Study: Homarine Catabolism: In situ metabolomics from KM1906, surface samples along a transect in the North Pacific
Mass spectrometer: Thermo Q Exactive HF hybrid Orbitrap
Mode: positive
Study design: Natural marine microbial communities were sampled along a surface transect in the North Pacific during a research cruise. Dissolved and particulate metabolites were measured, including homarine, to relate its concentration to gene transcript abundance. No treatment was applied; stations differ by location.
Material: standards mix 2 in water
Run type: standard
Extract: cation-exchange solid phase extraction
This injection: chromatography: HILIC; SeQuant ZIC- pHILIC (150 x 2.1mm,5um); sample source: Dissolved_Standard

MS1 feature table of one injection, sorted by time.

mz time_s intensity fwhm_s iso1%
89.069 513 5.4e4 40 -
97.029 513 5.2e4 32 -
90.056 513 4.5e4 15 -
169.002 513 4.3e4 12 -
257.100 513 1.6e5 14 -
61.011 513 7.4e4 9 -
60.058 513 7.3e4 13 -
229.073 513 4.1e4 9 -
214.180 514 6.0e4 45 -
110.072 514 6.0e4 31 -
105.034 514 4.9e4 18 -
107.086 514 3.0e4 11 -
90.092 516 7.9e4 63 -
77.043 516 7.7e4 9 -
170.027 516 7.6e4 44 -
163.105 516 6.2e4 16 -
117.103 516 4.9e4 9 -
120.687 516 4.5e4 12 -
110.061 516 4.4e4 41 -
111.056 517 6.0e4 22 -
141.984 517 4.4e4 6 -
82.066 517 3.8e4 21 -
163.076 518 1.4e5 145 -
212.165 518 7.1e4 36 -
111.081 518 6.2e4 9 -
272.970 518 6.1e4 24 -
143.040 518 6.0e4 21 -
115.095 518 4.8e4 101 -
167.107 519 6.0e4 34 -
341.104 519 5.8e4 17 -
80.948 519 5.3e4 15 -
101.108 519 4.5e4 41 -
159.572 520 1.2e5 14 -
160.624 520 1.0e5 15 -
227.264 520 8.6e4 19 -
171.102 520 6.1e4 41 -
98.985 520 6.1e4 53 -
180.159 520 6.1e4 14 -
411.990 520 5.9e4 18 -
140.143 520 5.5e4 11 -
